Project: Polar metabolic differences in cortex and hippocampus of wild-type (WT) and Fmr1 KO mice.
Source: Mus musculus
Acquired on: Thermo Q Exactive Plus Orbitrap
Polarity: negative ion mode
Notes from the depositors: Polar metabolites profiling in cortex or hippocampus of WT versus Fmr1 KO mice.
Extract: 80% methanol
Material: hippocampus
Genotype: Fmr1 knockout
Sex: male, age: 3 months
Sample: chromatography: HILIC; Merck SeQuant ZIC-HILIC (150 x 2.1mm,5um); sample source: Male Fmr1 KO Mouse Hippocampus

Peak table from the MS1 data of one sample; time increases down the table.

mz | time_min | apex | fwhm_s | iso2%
816.350 | 8.11 | 1.8e5 | 8 | -
264.074 | 8.11 | 1.3e5 | 16 | -
130.076 | 8.11 | 7.1e4 | 7 | -
428.178 | 8.12 | 3.4e5 | 10 | -
299.105 | 8.12 | 3.3e5 | 9 | -
518.235 | 8.12 | 3.2e5 | 12 | -
346.097 | 8.12 | 2.7e5 | 17 | -
245.958 | 8.12 | 7.0e4 | 8 | -
85.028 | 8.14 | 5.1e5 | 53 | -
88.066 | 8.14 | 3.3e5 | 13 | -
130.055 | 8.14 | 2.6e5 | 6 | -
346.265 | 8.14 | 2.3e5 | 3 | -
345.995 | 8.14 | 1.9e5 | 5 | -
188.020 | 8.14 | 1.9e5 | 16 | -
211.986 | 8.14 | 1.3e5 | 11 | -
345.841 | 8.14 | 1.1e5 | 4 | -
821.387 | 8.14 | 1.1e5 | 7 | -
130.109 | 8.14 | 1.1e5 | 11 | -
425.035 | 8.14 | 8.9e4 | 27 | -
286.105 | 8.14 | 7.6e4 | 13 | -
365.052 | 8.14 | 2.3e5 | 14 | -
367.046 | 8.14 | 1.5e5 | 15 | -
430.175 | 8.14 | 1.3e5 | 8 | -
685.280 | 8.14 | 1.1e5 | 10 | -
479.130 | 8.14 | 8.1e4 | 14 | -
211.001 | 8.16 | 6.6e5 | 27 | -
90.043 | 8.16 | 4.9e5 | 20 | -
649.304 | 8.16 | 4.3e5 | 11 | -
349.063 | 8.16 | 3.4e5 | 27 | -
159.065 | 8.16 | 2.7e5 | 37 | -
558.064 | 8.16 | 2.0e5 | 20 | -
145.002 | 8.16 | 1.5e5 | 20 | -
358.416 | 8.16 | 1.3e5 | 14 | -
95.979 | 8.16 | 1.3e5 | 21 | -
786.412 | 8.16 | 1.2e5 | 10 | -
185.081 | 8.16 | 1.2e5 | 14 | -
229.001 | 8.16 | 8.5e4 | 7 | -
346.103 | 8.17 | 1.8e5 | 7 | -
131.058 | 8.18 | 5.6e5 | 17 | -
122.034 | 8.18 | 9.1e4 | 6 | -
345.989 | 8.19 | 3.6e5 | 12 | -
346.090 | 8.19 | 2.9e5 | 25 | -
346.015 | 8.19 | 2.3e5 | 24 | -
346.271 | 8.19 | 1.4e5 | 4 | -
299.088 | 8.19 | 1.0e5 | 13 | -
144.001 | 8.21 | 6.5e5 | 24 | -
609.198 | 8.21 | 5.9e5 | 17 | -
124.987 | 8.21 | 5.4e5 | 20 | -
870.334 | 8.21 | 4.3e5 | 11 | -
785.411 | 8.21 | 4.2e5 | 10 | -
924.241 | 8.21 | 1.9e5 | 15 | -
143.070 | 8.21 | 1.1e5 | 8 | -
262.129 | 8.21 | 8.3e4 | 6 | -
435.173 | 8.21 | 7.7e4 | 20 | -
695.124 | 8.23 | 6.3e5 | 24 | -
86.514 | 8.23 | 4.4e5 | 25 | -
97.027 | 8.23 | 3.7e5 | 15 | -
113.047 | 8.23 | 3.3e5 | 20 | -
130.056 | 8.23 | 3.1e5 | 8 | -
215.114 | 8.23 | 3.0e5 | 20 | -
955.259 | 8.23 | 2.8e5 | 18 | -
166.043 | 8.23 | 1.2e5 | 18 | -
77.126 | 8.23 | 9.8e4 | 17 | -
402.165 | 8.24 | 4.8e5 | 13 | -
414.171 | 8.24 | 1.8e5 | 12 | -
341.150 | 8.24 | 9.3e4 | 17 | -
670.343 | 8.24 | 7.0e4 | 8 | -
231.098 | 8.26 | 6.8e5 | 22 | -
499.108 | 8.26 | 4.2e5 | 15 | -
88.030 | 8.26 | 4.1e5 | 6 | -
77.015 | 8.26 | 3.7e5 | 11 | -
145.054 | 8.26 | 3.3e5 | 7 | -
88.048 | 8.26 | 2.6e5 | 6 | -
362.102 | 8.26 | 1.9e5 | 27 | -
824.189 | 8.26 | 1.6e5 | 18 | -
407.201 | 8.26 | 3.3e5 | 8 | -
304.078 | 8.26 | 2.9e5 | 16 | -
406.022 | 8.26 | 9.8e4 | 30 | -
190.035 | 8.28 | 4.3e5 | 48 | -
538.271 | 8.28 | 2.1e5 | 9 | -
78.955 | 8.28 | 2.0e5 | 24 | -
101.059 | 8.28 | 1.1e5 | 6 | -
111.019 | 8.28 | 8.3e4 | 10 | -
669.340 | 8.28 | 2.7e5 | 7 | -
346.117 | 8.28 | 1.9e5 | 10 | -
302.055 | 8.28 | 1.6e5 | 13 | -
299.099 | 8.30 | 1.6e5 | 11 | -
152.043 | 8.30 | 1.5e5 | 27 | -
275.089 | 8.30 | 1.3e5 | 20 | -
130.013 | 8.30 | 1.2e5 | 6 | -
314.088 | 8.30 | 8.4e4 | 4 | -
372.053 | 8.30 | 8.1e4 | 8 | -
257.239 | 8.30 | 7.8e4 | 32 | -
282.252 | 8.30 | 7.8e4 | 7 | -
302.100 | 8.31 | 5.8e5 | 30 | -
424.033 | 8.31 | 4.5e5 | 27 | -
345.850 | 8.31 | 2.4e5 | 10 | -
378.105 | 8.31 | 2.1e5 | 17 | -
517.216 | 8.31 | 1.5e5 | 9 | -
356.051 | 8.31 | 1.1e5 | 13 | -
696.126 | 8.31 | 1.1e5 | 23 | -
429.170 | 8.31 | 1.0e5 | 9 | -
733.211 | 8.33 | 4.8e5 | 7 | -
276.131 | 8.33 | 4.4e5 | 8 | -
337.089 | 8.33 | 3.2e5 | 8 | -
284.088 | 8.33 | 2.4e5 | 21 | -
112.046 | 8.33 | 2.0e5 | 8 | -
648.285 | 8.33 | 2.0e5 | 7 | -
538.083 | 8.33 | 1.9e5 | 13 | -
336.106 | 8.33 | 1.2e5 | 8 | -
385.146 | 8.33 | 9.3e4 | 6 | -
426.022 | 8.33 | 8.9e4 | 21 | -
520.072 | 8.33 | 8.2e4 | 6 | -
298.113 | 8.33 | 4.0e5 | 10 | -
386.147 | 8.33 | 2.2e5 | 5 | -
493.053 | 8.33 | 2.1e5 | 10 | -
232.065 | 8.33 | 1.7e5 | 9 | -
444.170 | 8.33 | 7.4e4 | 4 | -
144.066 | 8.35 | 7.0e5 | 20 | -
257.078 | 8.35 | 6.9e5 | 8 | -
170.045 | 8.35 | 5.7e5 | 14 | -
125.034 | 8.35 | 5.5e5 | 14 | -
110.035 | 8.35 | 4.1e5 | 25 | -
71.012 | 8.35 | 3.2e5 | 8 | -
84.044 | 8.35 | 2.7e5 | 17 | -
255.077 | 8.35 | 2.6e5 | 7 | -
167.043 | 8.35 | 2.5e5 | 10 | -
818.135 | 8.35 | 2.2e5 | 6 | -
313.113 | 8.35 | 1.9e5 | 8 | -
917.982 | 8.35 | 1.7e5 | 11 | -
125.017 | 8.35 | 1.5e5 | 15 | -
86.023 | 8.35 | 1.5e5 | 14 | -
184.960 | 8.35 | 1.5e5 | 11 | -
514.107 | 8.35 | 1.0e5 | 10 | -
298.101 | 8.35 | 8.3e4 | 6 | -
239.140 | 8.35 | 7.7e4 | 15 | -
436.113 | 8.35 | 7.3e4 | 6 | -
328.046 | 8.35 | 7.1e4 | 8 | -
381.110 | 8.35 | 3.7e5 | 11 | -
602.140 | 8.35 | 2.0e5 | 8 | -
364.091 | 8.35 | 1.7e5 | 9 | -
307.067 | 8.35 | 1.1e5 | 8 | -
285.072 | 8.35 | 8.8e4 | 17 | -
261.073 | 8.37 | 7.1e5 | 12 | -
101.071 | 8.37 | 6.3e5 | 14 | -
727.155 | 8.37 | 4.2e5 | 7 | -
316.034 | 8.37 | 3.9e5 | 10 | -
98.023 | 8.37 | 3.0e5 | 15 | -
123.996 | 8.37 | 2.9e5 | 7 | -
187.108 | 8.37 | 2.2e5 | 18 | -
102.018 | 8.37 | 2.2e5 | 35 | -
285.022 | 8.37 | 1.8e5 | 14 | -
427.114 | 8.37 | 1.7e5 | 10 | -
277.059 | 8.37 | 1.5e5 | 8 | -
157.086 | 8.37 | 1.5e5 | 18 | -
219.070 | 8.37 | 1.2e5 | 11 | -
433.113 | 8.37 | 8.6e4 | 6 | -
507.150 | 8.37 | 7.4e4 | 7 | -
345.995 | 8.37 | 7.2e4 | 8 | -
653.140 | 8.38 | 4.7e5 | 8 | -
511.161 | 8.38 | 4.0e5 | 6 | -
145.055 | 8.40 | 7.4e5 | 14 | -
108.011 | 8.40 | 5.7e5 | 20 | -
636.176 | 8.40 | 4.5e5 | 5 | 17
82.028 | 8.40 | 2.1e5 | 20 | -
298.024 | 8.40 | 2.1e5 | 8 | -
128.047 | 8.40 | 1.6e5 | 8 | -
94.037 | 8.40 | 1.0e5 | 7 | -
254.034 | 8.40 | 8.8e4 | 11 | -
234.007 | 8.40 | 8.5e4 | 4 | -
346.009 | 8.40 | 8.3e4 | 4 | -
408.012 | 8.40 | 7.8e4 | 15 | -
292.059 | 8.40 | 3.7e5 | 8 | -
380.092 | 8.40 | 3.4e5 | 8 | -
599.194 | 8.40 | 7.2e4 | 25 | -
365.135 | 8.42 | 8.1e5 | 14 | -
121.039 | 8.42 | 7.5e5 | 34 | -
171.067 | 8.42 | 3.6e5 | 4 | -
294.029 | 8.42 | 3.1e5 | 13 | -
185.081 | 8.42 | 1.9e5 | 6 | -
73.028 | 8.42 | 1.8e5 | 18 | -
665.069 | 8.42 | 1.8e5 | 11 | -
253.002 | 8.42 | 1.7e5 | 10 | -
112.987 | 8.42 | 1.5e5 | 6 | -
249.055 | 8.42 | 1.5e5 | 23 | -
423.095 | 8.42 | 1.3e5 | 4 | -
259.057 | 8.42 | 1.2e5 | 8 | -
367.052 | 8.42 | 1.8e5 | 13 | -
417.060 | 8.42 | 9.7e4 | 10 | -
721.101 | 8.44 | 7.0e5 | 8 | -
490.150 | 8.44 | 4.7e5 | 13 | -
755.136 | 8.44 | 4.2e5 | 8 | -
846.115 | 8.44 | 4.2e5 | 6 | -
270.077 | 8.44 | 3.6e5 | 12 | -
189.003 | 8.44 | 2.7e5 | 7 | -
113.034 | 8.44 | 2.1e5 | 11 | -
190.060 | 8.44 | 2.1e5 | 13 | -
234.991 | 8.44 | 1.3e5 | 8 | -
470.061 | 8.44 | 1.1e5 | 7 | -
241.011 | 8.44 | 1.1e5 | 17 | -
